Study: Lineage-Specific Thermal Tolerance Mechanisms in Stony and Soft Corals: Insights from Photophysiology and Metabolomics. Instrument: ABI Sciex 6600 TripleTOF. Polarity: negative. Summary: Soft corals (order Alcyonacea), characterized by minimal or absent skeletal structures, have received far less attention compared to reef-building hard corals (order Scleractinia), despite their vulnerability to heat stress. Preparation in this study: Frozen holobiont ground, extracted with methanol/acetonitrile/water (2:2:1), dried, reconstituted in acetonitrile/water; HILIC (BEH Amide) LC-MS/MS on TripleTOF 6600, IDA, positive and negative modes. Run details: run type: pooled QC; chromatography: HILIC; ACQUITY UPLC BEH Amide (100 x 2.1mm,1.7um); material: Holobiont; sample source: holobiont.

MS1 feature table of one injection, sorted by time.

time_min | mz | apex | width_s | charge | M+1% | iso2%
4.91 | 193.035 | 2.2e6 | 14 | - | - | -
4.91 | 169.062 | 1.7e6 | 14 | - | - | -
4.91 | 657.321 | 1.3e6 | 5 | - | - | -
4.91 | 212.068 | 1.2e6 | 3 | - | - | -
4.91 | 210.054 | 1.0e6 | 5 | - | - | -
4.91 | 173.036 | 8.3e5 | 16 | - | - | -
4.91 | 411.163 | 7.0e5 | 5 | - | - | -
4.92 | 82.030 | 3.4e6 | 66 | - | - | -
4.92 | 98.025 | 3.4e6 | 75 | - | - | -
4.92 | 399.162 | 2.2e6 | 6 | - | - | -
4.92 | 161.046 | 1.9e6 | 17 | - | - | -
4.92 | 229.003 | 1.8e6 | 9 | - | - | -
4.92 | 195.044 | 1.3e6 | 3 | - | - | -
4.93 | 245.114 | 6.2e6 | 4 | 1 | 11 | -
4.93 | 192.051 | 1.8e6 | 5 | - | - | -
4.93 | 283.029 | 1.5e6 | 25 | - | - | -
4.93 | 233.114 | 1.2e6 | 3 | - | - | -
4.94 | 126.020 | 7.9e5 | 27 | - | - | -
4.96 | 211.098 | 4.9e6 | 4 | 1 | 10 | -
4.96 | 167.108 | 3.5e6 | 4 | 1 | 12 | -
4.96 | 175.025 | 1.4e6 | 19 | - | - | -
4.96 | 374.992 | 1.0e6 | 23 | - | - | -
4.96 | 442.106 | 8.9e5 | 5 | 1 | 36 | -
4.96 | 299.006 | 8.5e5 | 23 | - | - | -
4.96 | 382.097 | 8.5e5 | 5 | - | - | -
4.96 | 458.084 | 7.1e5 | 5 | - | - | -
4.97 | 367.105 | 7.3e6 | 9 | 1 | 14 | 4
4.97 | 366.109 | 1.9e6 | 9 | - | - | -
4.97 | 313.114 | 1.2e6 | 8 | - | - | -
4.97 | 116.035 | 8.4e5 | 17 | - | - | -
4.97 | 215.129 | 8.3e5 | 4 | - | - | -
4.98 | 174.041 | 4.0e6 | 11 | - | - | -
4.98 | 142.051 | 1.3e6 | 24 | - | - | -
4.98 | 191.020 | 9.6e5 | 28 | - | - | -
4.99 | 184.062 | 4.3e6 | 4 | 1 | 11 | -
4.99 | 138.020 | 4.1e6 | 4 | - | - | -
4.99 | 111.009 | 2.6e6 | 4 | - | - | -
4.99 | 130.051 | 2.4e6 | 19 | - | - | -
4.99 | 94.030 | 1.7e6 | 6 | - | - | -
4.99 | 303.156 | 8.1e5 | 3 | - | - | -
5.00 | 286.078 | 2.8e6 | 6 | 1 | 24 | 15
5.00 | 176.057 | 2.1e6 | 4 | - | - | -
5.00 | 198.045 | 1.8e6 | 3 | - | - | -
5.00 | 302.056 | 1.4e6 | 5 | - | - | -
5.00 | 136.991 | 1.2e6 | 4 | - | - | -
5.00 | 243.992 | 9.7e5 | 9 | - | - | -
5.00 | 99.009 | 9.7e5 | 3 | - | - | -
5.00 | 444.068 | 8.3e5 | 6 | 1 | 35 | -
5.00 | 324.130 | 7.7e5 | 5 | - | - | -
5.01 | 101.024 | 1.9e6 | 29 | - | - | -
5.02 | 667.140 | 3.7e6 | 3 | 1 | 27 | 10
5.02 | 191.067 | 2.8e6 | 11 | - | - | -
5.02 | 330.096 | 2.0e6 | 3 | - | - | -
5.02 | 103.004 | 1.2e6 | 38 | - | - | -
5.02 | 179.056 | 1.1e6 | 11 | - | - | -
5.02 | 482.169 | 9.9e5 | 3 | - | - | -
5.02 | 325.098 | 8.8e5 | 4 | - | - | -
5.03 | 99.020 | 9.9e6 | 11 | - | - | -
5.03 | 253.093 | 8.2e6 | 4 | 1 | 9 | -
5.03 | 294.120 | 7.6e6 | 4 | 1 | 12 | -
5.03 | 441.142 | 3.1e6 | 4 | 1 | 20 | -
5.03 | 215.033 | 1.6e6 | 6 | - | - | -
5.03 | 113.024 | 1.3e6 | 14 | - | - | -
5.03 | 156.030 | 1.3e6 | 13 | - | - | -
5.03 | 289.070 | 9.2e5 | 4 | - | - | -
5.03 | 357.115 | 9.1e5 | 4 | - | - | -
5.03 | 163.061 | 9.0e5 | 21 | - | - | -
5.03 | 440.146 | 7.8e5 | 4 | - | - | -
5.03 | 180.981 | 6.8e5 | 3 | - | - | -
5.07 | 301.177 | 2.1e6 | 4 | - | - | -
5.07 | 227.140 | 9.1e5 | 4 | - | - | -
5.08 | 140.035 | 1.9e6 | 4 | - | - | -
5.09 | 91.030 | 8.8e6 | 17 | - | - | -
5.09 | 162.041 | 3.7e6 | 4 | - | - | -
5.10 | 419.156 | 8.3e5 | 4 | - | - | -
5.12 | 236.068 | 1.0e6 | 4 | - | - | -
5.12 | 99.009 | 9.1e5 | 3 | - | - | -
5.13 | 113.036 | 2.3e6 | 166 | - | - | -
5.14 | 102.056 | 7.6e5 | 5 | - | - | -
5.15 | 199.805 | 1.3e7 | 3 | - | - | -
5.15 | 224.033 | 3.7e6 | 3 | - | - | -
5.15 | 162.839 | 3.0e6 | 3 | - | - | -
5.15 | 160.842 | 2.9e6 | 3 | - | - | -
5.15 | 201.802 | 2.6e6 | 3 | - | - | -
5.15 | 134.895 | 1.4e6 | 3 | - | - | -
5.15 | 193.816 | 1.3e6 | 5 | - | - | -
5.15 | 217.048 | 1.1e6 | 5 | - | - | -
5.15 | 155.002 | 9.1e5 | 3 | - | - | -
5.15 | 230.068 | 8.1e5 | 3 | - | - | -
5.15 | 308.089 | 7.8e5 | 4 | - | - | -
5.17 | 181.072 | 5.2e6 | 7 | 1 | 6 | -
5.17 | 127.051 | 4.5e6 | 3 | - | - | -
5.17 | 367.207 | 2.6e6 | 3 | - | - | -
5.17 | 314.121 | 2.4e6 | 4 | 1 | 24 | 11
5.17 | 330.098 | 2.2e6 | 4 | 1 | 11 | -
5.17 | 157.098 | 1.7e6 | 7 | - | - | -
5.17 | 369.121 | 1.1e6 | 8 | - | - | -
5.17 | 99.009 | 1.0e6 | 3 | - | - | -
5.17 | 427.216 | 8.4e5 | 3 | - | - | -
5.17 | 371.137 | 7.1e5 | 5 | - | - | -
5.17 | 209.041 | 6.8e5 | 3 | - | - | -
5.18 | 91.030 | 8.6e6 | 43 | - | - | -
5.18 | 79.030 | 4.9e6 | 115 | - | - | -
5.18 | 254.112 | 2.5e6 | 5 | - | - | -
5.18 | 109.041 | 2.2e6 | 83 | - | - | -
5.18 | 315.039 | 2.0e6 | 5 | - | - | -
5.18 | 396.124 | 7.2e5 | 4 | - | - | -
5.20 | 331.071 | 9.3e6 | 3 | 1 | 12 | -
5.20 | 168.981 | 7.0e5 | 4 | - | - | -
5.21 | 99.020 | 1.0e7 | 8 | - | - | -
5.22 | 176.057 | 7.3e5 | 5 | - | - | -
5.23 | 359.015 | 2.4e6 | 23 | 1 | 22 | -
5.24 | 194.906 | 5.2e6 | 6 | - | - | -
5.24 | 199.098 | 1.8e6 | 3 | - | - | -
5.24 | 236.990 | 1.1e6 | 26 | - | - | -
5.24 | 155.108 | 9.3e5 | 3 | - | - | -
5.24 | 195.906 | 7.4e5 | 7 | - | - | -
5.25 | 116.929 | 6.5e6 | 17 | - | - | -
5.25 | 159.041 | 4.2e6 | 5 | 1 | 6 | -
5.25 | 141.031 | 1.5e6 | 6 | - | - | -
5.27 | 154.966 | 1.6e6 | 4 | - | - | -
5.27 | 343.037 | 1.2e6 | 19 | - | - | -
5.27 | 117.929 | 7.7e5 | 18 | - | - | -
5.28 | 144.030 | 3.2e6 | 3 | - | - | -
5.28 | 170.046 | 2.2e6 | 5 | - | - | -
5.28 | 138.020 | 1.5e6 | 4 | - | - | -
5.29 | 111.009 | 1.9e6 | 3 | - | - | -
5.29 | 183.077 | 1.2e6 | 3 | - | - | -
5.30 | 220.046 | 8.2e5 | 9 | - | - | -
5.31 | 228.088 | 5.4e6 | 3 | 1 | 11 | -
5.31 | 256.094 | 3.4e6 | 3 | - | - | -
5.31 | 407.000 | 3.4e6 | 4 | 1 | 13 | -
5.31 | 102.020 | 2.2e6 | 3 | - | - | -
5.31 | 222.044 | 1.9e6 | 3 | - | - | -
5.31 | 204.051 | 1.8e6 | 4 | - | - | -
5.31 | 272.078 | 7.0e5 | 4 | - | - | -
5.32 | 99.020 | 1.1e7 | 3 | - | - | -
5.32 | 229.108 | 1.3e6 | 3 | - | - | -
5.32 | 217.083 | 1.0e6 | 4 | - | - | -
5.32 | 265.094 | 1.0e6 | 3 | - | - | -
5.33 | 93.009 | 5.7e6 | 14 | - | - | -
5.33 | 243.992 | 4.2e6 | 8 | - | - | -
5.33 | 101.024 | 2.5e6 | 10 | - | - | -
5.33 | 122.976 | 2.5e6 | 3 | - | - | -
5.33 | 121.030 | 1.4e6 | 22 | - | - | -
5.33 | 268.094 | 8.1e5 | 3 | - | - | -
5.33 | 105.019 | 7.0e5 | 21 | - | - | -
5.34 | 295.119 | 8.5e6 | 4 | 1 | 17 | -
5.34 | 398.167 | 6.4e6 | 4 | 1 | 16 | -
5.34 | 311.110 | 4.8e6 | 5 | 1 | 19 | -
5.34 | 289.070 | 4.6e6 | 3 | 1 | 7 | 28
5.34 | 251.129 | 4.5e6 | 4 | 1 | 14 | -
5.34 | 112.015 | 4.0e6 | 59 | - | - | -
5.34 | 242.035 | 3.0e6 | 9 | 1 | 10 | -
5.34 | 231.099 | 2.9e6 | 3 | - | - | -
5.34 | 145.014 | 2.1e6 | 9 | - | - | -
5.34 | 122.036 | 1.9e6 | 25 | - | - | -
5.34 | 313.115 | 1.7e6 | 3 | - | - | -
5.34 | 311.122 | 1.5e6 | 6 | - | - | -
5.34 | 515.179 | 1.5e6 | 3 | - | - | -
5.34 | 302.056 | 1.4e6 | 9 | - | - | -
5.34 | 316.088 | 8.6e5 | 3 | - | - | -
5.34 | 164.035 | 7.6e5 | 34 | - | - | -
5.34 | 296.099 | 6.8e5 | 3 | - | - | -
5.35 | 226.057 | 6.3e6 | 11 | 1 | 14 | 12
5.35 | 242.044 | 1.5e6 | 3 | - | - | -
5.35 | 477.173 | 1.4e6 | 3 | - | - | -
5.35 | 163.025 | 1.3e6 | 35 | - | - | -
5.35 | 415.095 | 9.4e5 | 7 | 1 | 34 | -
5.35 | 409.078 | 8.5e5 | 7 | - | - | -
5.35 | 327.087 | 8.2e5 | 5 | - | - | -
5.37 | 308.060 | 9.2e5 | 11 | - | - | -
5.37 | 393.100 | 8.8e5 | 6 | - | - | -
5.38 | 243.008 | 8.1e5 | 4 | - | - | -
5.39 | 246.062 | 1.5e7 | 3 | 1 | 10 | 2
5.39 | 202.072 | 1.0e6 | 3 | - | - | -
5.39 | 390.063 | 7.4e5 | 16 | - | - | -
5.40 | 205.000 | 2.2e6 | 39 | - | - | -
5.40 | 257.060 | 1.5e6 | 3 | - | - | -
5.40 | 452.179 | 1.1e6 | 3 | - | - | -
5.41 | 138.042 | 1.1e7 | 3 | 1 | 4 | -
5.42 | 359.968 | 1.6e6 | 3 | - | - | -
5.42 | 164.022 | 6.7e5 | 3 | - | - | -
5.43 | 384.046 | 1.0e6 | 16 | 1 | 28 | -
5.43 | 185.083 | 6.8e5 | 5 | - | - | -
5.44 | 368.069 | 1.2e6 | 17 | - | - | -
5.48 | 187.098 | 5.0e6 | 4 | 1 | 11 | -
5.48 | 110.025 | 1.8e6 | 5 | - | - | -
5.48 | 232.046 | 1.1e6 | 3 | - | - | -
5.49 | 197.808 | 1.1e7 | 3 | - | - | -
5.49 | 195.811 | 8.3e6 | 3 | - | - | -
5.49 | 199.805 | 5.4e6 | 3 | - | - | -
5.49 | 224.033 | 2.7e6 | 3 | - | - | -
5.49 | 120.009 | 2.1e6 | 3 | - | - | -
5.49 | 134.895 | 2.1e6 | 3 | - | - | -
5.49 | 201.802 | 1.1e6 | 5 | - | - | -
5.49 | 166.051 | 1.1e6 | 5 | - | - | -
5.49 | 155.002 | 1.1e6 | 3 | - | - | -
5.50 | 149.046 | 9.3e6 | 3 | 1 | 6 | -
5.50 | 168.015 | 1.0e6 | 41 | - | - | -
